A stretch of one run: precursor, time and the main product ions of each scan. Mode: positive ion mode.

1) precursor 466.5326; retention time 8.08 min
strong (>30%): 85.0645 133.0895 134.0891 210.1113 242.2814 261.2603 267.1763 307.1828 410.2479 464.5123

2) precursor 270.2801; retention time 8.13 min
strong (>30%): 270.2813
weak (<5%): 83.0874 85.1011 95.0853 99.1195 104.9805 196.0993 196.2015 207.1338 223.1120

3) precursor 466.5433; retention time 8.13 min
strong (>30%): 466.5385
medium (5-30%): 227.1982 283.1721 289.2878 325.8044
weak (<5%): 133.0815 171.1375 266.0211 447.3985 464.4269

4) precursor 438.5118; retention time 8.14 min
strong (>30%): 98.9828
medium (5-30%): 97.1012 109.0644 242.2888 301.1610 311.2917 318.3366 379.1302 379.2555 389.2800

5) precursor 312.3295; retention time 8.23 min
strong (>30%): 312.3276
medium (5-30%): 210.9222 270.2804 310.3147
weak (<5%): 238.1110 266.2774 271.2633 293.2983 304.8748 310.1790

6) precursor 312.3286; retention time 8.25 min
strong (>30%): 312.3269
weak (<5%): 95.0839 102.0947 188.1168 192.1867 267.2270 270.2809 272.2414 291.1068

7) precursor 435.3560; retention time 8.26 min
strong (>30%): 98.9842 311.2959
medium (5-30%): 116.9950 179.0009 229.0036 312.2973 417.3566
weak (<5%): 303.2986 433.2974

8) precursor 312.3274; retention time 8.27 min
strong (>30%): 312.3284
weak (<5%): 161.9669 163.1490 173.1354 270.2787 296.3339 299.8156 310.3610

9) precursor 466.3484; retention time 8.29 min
strong (>30%): 82.0630 89.0594 124.0792 133.0842 177.1081 221.1404 281.7427 330.3271 351.1717 407.2088

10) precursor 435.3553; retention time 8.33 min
strong (>30%): 98.9846
medium (5-30%): 116.9956 213.0089 433.3017
weak (<5%): 95.0841 247.0157 267.1595 368.1852

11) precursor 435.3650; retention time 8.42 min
strong (>30%): 98.9844
medium (5-30%): 101.0630 194.9951 214.9852 247.0103 267.0885 267.1742 433.3044
weak (<5%): 121.1004 198.0106

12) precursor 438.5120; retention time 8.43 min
strong (>30%): 98.9837 438.5074
medium (5-30%): 135.0985 175.1318 198.9961 199.1688 213.1307 268.1742 379.0768 421.2097

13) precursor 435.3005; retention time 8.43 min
strong (>30%): 98.9851
medium (5-30%): 116.9915 267.0933 267.1704 433.2951
weak (<5%): 85.1038 216.9972

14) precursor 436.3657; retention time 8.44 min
strong (>30%): 98.9850
medium (5-30%): 116.9963 196.9986 199.9922
weak (<5%): 198.0163 253.1307 399.3546 418.2470 434.2975 434.4617

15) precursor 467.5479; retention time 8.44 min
strong (>30%): 467.5428
medium (5-30%): 89.0597 225.0470 240.1516 270.3241 301.0734 301.2678 319.9665 365.2444 465.4988

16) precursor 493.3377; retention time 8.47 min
strong (>30%): 98.9855 109.1009 311.2930
medium (5-30%): 117.0897 249.0679 265.0006 313.3007 343.2091 350.3522 447.3918

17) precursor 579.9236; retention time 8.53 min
strong (>30%): 115.1114 173.1547 231.1991 311.2970
medium (5-30%): 95.0922 117.0950 174.1574 215.1487 255.2271 577.3669

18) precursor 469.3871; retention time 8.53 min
strong (>30%): 466.5340 467.5393 469.3841
medium (5-30%): 231.0170 467.3324
weak (<5%): 240.1357 311.3055 423.7578 466.4624 467.2232

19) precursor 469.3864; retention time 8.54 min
strong (>30%): 466.5355 469.3875
medium (5-30%): 467.3349 467.5377
weak (<5%): 173.1505 176.1478 303.0414 317.3325 449.4050 467.2960

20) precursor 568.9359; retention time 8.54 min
strong (>30%): 81.0321 115.1130 117.0897 173.1547 175.1384 214.1574 231.1995 282.2791
medium (5-30%): 233.1763 243.1790

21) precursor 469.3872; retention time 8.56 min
strong (>30%): 466.5315 467.3398 467.5373 469.3907
medium (5-30%): 466.4837
weak (<5%): 270.2527 287.3065 370.7795 421.3291 443.9716

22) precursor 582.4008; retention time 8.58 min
strong (>30%): 81.0321 115.1126 117.0885 214.1568 227.2011 272.2006 283.2689 311.2950
medium (5-30%): 579.9306 580.4893

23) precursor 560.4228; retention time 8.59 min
strong (>30%): 101.0978 117.0919 173.1555 175.1322 233.1736 557.4472 558.4420
medium (5-30%): 86.0588 115.1133 202.1441

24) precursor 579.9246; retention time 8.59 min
strong (>30%): 87.0420 99.0822 101.0950 115.1118 173.1506 214.1564 272.1832 571.9110 578.4146 579.9332

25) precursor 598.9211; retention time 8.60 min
strong (>30%): 227.2022
medium (5-30%): 117.0904 133.0869 175.1293 189.0782 190.1344 228.1969 255.2364 595.3879 596.3859

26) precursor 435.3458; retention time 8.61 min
strong (>30%): 98.9850
medium (5-30%): 116.9948 267.1735 433.3204

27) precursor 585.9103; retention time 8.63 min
strong (>30%): 227.2005
medium (5-30%): 183.1780 228.2029 309.2804 558.0239 582.4005 582.9105 583.4045 583.8971 585.9055

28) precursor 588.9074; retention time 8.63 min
strong (>30%): 227.2025
medium (5-30%): 177.1214 228.2090 309.2814 311.3010 346.3596 558.0107 585.9090 586.4235 586.9192

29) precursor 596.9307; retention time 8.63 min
strong (>30%): 227.2008
medium (5-30%): 99.0787 228.2027 233.1738 280.3021 287.1927 310.3145 327.3433 594.4631 595.3968

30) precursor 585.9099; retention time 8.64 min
strong (>30%): 227.2004
medium (5-30%): 117.0899 199.1357 228.1988 558.0121 582.4026 582.8958 582.9219 583.4213 585.9091

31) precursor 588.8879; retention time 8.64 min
strong (>30%): 227.2003 588.8890
medium (5-30%): 199.1711 266.1788 271.2248 311.3009 543.3644 585.4072 585.9142 586.4163

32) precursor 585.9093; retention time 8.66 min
strong (>30%): 227.2013
medium (5-30%): 133.0846 199.1723 228.2080 298.1701 582.4017 583.4175 585.9108
weak (<5%): 255.2285 283.2668

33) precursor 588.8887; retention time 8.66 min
strong (>30%): 227.2000 588.8885
medium (5-30%): 86.0585 87.0440 183.1789 199.1707 228.2028 585.9117 586.4142 586.9035

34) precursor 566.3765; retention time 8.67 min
strong (>30%): 227.2019 566.3763
medium (5-30%): 115.1122 199.1691 228.2063 282.2772 283.2816 301.1945 310.3116 564.3954

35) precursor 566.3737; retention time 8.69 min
strong (>30%): 227.2034 566.3731
medium (5-30%): 117.0941 228.2059 281.2985 282.2791 309.3230 310.3113 507.6819 564.4052

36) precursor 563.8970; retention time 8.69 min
strong (>30%): 227.2020
medium (5-30%): 228.2063 233.1737 282.2801 310.3085 560.3726 561.3227 561.3583 562.3306 563.8942

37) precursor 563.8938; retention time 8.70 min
strong (>30%): 227.2006 563.8965
medium (5-30%): 183.1749 228.2026 279.1921 282.2788 283.2664 310.3100 561.3251 562.3259

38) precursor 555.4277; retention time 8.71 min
strong (>30%): 555.4240
medium (5-30%): 227.1981 228.2007 553.4183
weak (<5%): 153.1298 294.1892 305.2920 374.0770 374.3974 535.5536

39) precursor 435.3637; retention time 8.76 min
strong (>30%): 98.9837
medium (5-30%): 116.9944 229.0070
weak (<5%): 194.9953 213.0038 214.9828 267.1705

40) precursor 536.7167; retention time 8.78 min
strong (>30%): 186.1239 281.2955 282.2807
medium (5-30%): 117.0925 283.2899 299.3132 378.2691 430.2791 533.3770 534.5643

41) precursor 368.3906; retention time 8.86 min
strong (>30%): 368.3913
medium (5-30%): 184.1141 234.9537 256.2615 305.2106 349.2846 350.3872 366.3728

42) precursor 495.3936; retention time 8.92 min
strong (>30%): 98.9852
medium (5-30%): 83.0890 89.0610 116.9943 177.1097 267.1763 435.3711 436.3616 493.2275 493.5669

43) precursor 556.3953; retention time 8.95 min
strong (>30%): 81.0297 117.0924 175.1343 233.1730
medium (5-30%): 87.0431 124.0866 146.1131 186.1226 215.1481 554.4207

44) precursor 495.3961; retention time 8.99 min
strong (>30%): 98.9848
medium (5-30%): 85.1034 116.9939 177.0888 187.0379 267.1716 364.1778 435.3615 492.5513 493.2285

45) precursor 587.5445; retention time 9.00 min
strong (>30%): 587.5463
medium (5-30%): 87.0430 117.0945 175.1313 199.1754 221.1549 227.1994 263.1712 311.2994 585.4702

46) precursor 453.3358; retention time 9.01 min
strong (>30%): 187.0370 453.3399
medium (5-30%): 85.1015 98.9828 137.0629 170.1339 183.1699 366.2094 371.1361 450.5056

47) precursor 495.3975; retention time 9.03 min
strong (>30%): 98.9844 267.1743
medium (5-30%): 74.9492 100.9920 187.0367 435.3641 453.3315 454.3426 457.3380 475.3877

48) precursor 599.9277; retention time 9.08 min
strong (>30%): 227.2008 255.2326 256.2383
medium (5-30%): 81.0719 87.0443 95.0864 103.0717 215.1538 233.1894 599.9315

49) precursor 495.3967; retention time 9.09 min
strong (>30%): 98.9849
medium (5-30%): 116.9950 187.0406 267.1749 435.3490 436.3635 453.3419 457.3475 492.5544 493.5526

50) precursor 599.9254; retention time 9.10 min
strong (>30%): 227.2016 255.2341 599.9308
medium (5-30%): 117.0888 183.1767 256.2346 281.2934 283.2651 317.9884 597.4307

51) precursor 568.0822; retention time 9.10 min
strong (>30%): 282.2809 310.3114 565.5677
medium (5-30%): 281.2940 283.2844 299.3062 309.3268 311.3125 327.3387 566.5705

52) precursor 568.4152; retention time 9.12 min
strong (>30%): 282.2807 310.3117 565.5673 566.5673
medium (5-30%): 281.2974 283.2839 299.3060 309.3260 311.3140 327.3420

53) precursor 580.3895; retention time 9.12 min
strong (>30%): 580.3842
medium (5-30%): 115.0741 117.0914 186.1247 227.2019 255.2319 291.2100 311.3014 324.2872 577.9084

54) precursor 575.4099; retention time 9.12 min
strong (>30%): 117.0908 175.1333
medium (5-30%): 81.0289 101.0965 186.1255 215.1453 227.2030 228.2035 233.1740 255.2341

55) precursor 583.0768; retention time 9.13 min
strong (>30%): 580.3903 580.8895
medium (5-30%): 117.0927 146.1126 233.1780 282.2757 313.1970 372.2365 579.5537 581.3941

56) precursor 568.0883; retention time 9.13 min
strong (>30%): 282.2806 310.3117 565.5667 566.5714
medium (5-30%): 281.2955 283.2844 299.3058 309.3284 311.3133 327.3363

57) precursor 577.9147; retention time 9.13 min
strong (>30%): 117.0895 157.1033 175.1340 186.1239 227.2012 233.1688 244.1657 255.2335 291.2151 577.9152

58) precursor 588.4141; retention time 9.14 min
strong (>30%): 111.0829 114.0968 117.0892 154.1201 157.1089 247.8335 251.1934 320.2381 558.0062 568.7047

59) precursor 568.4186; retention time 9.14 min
strong (>30%): 282.2809 310.3115 565.5670 566.5717
medium (5-30%): 117.0903 281.2928 283.2862 309.3267 311.3142 327.3380

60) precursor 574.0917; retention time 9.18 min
strong (>30%): 117.0920 175.1328 186.1241 233.1761 234.1730 291.2162
medium (5-30%): 81.0311 157.1026 215.1438 244.1735

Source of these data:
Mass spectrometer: maXis
Study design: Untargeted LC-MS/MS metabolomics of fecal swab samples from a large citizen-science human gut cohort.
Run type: blank
Data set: AmericanGut3K dataset
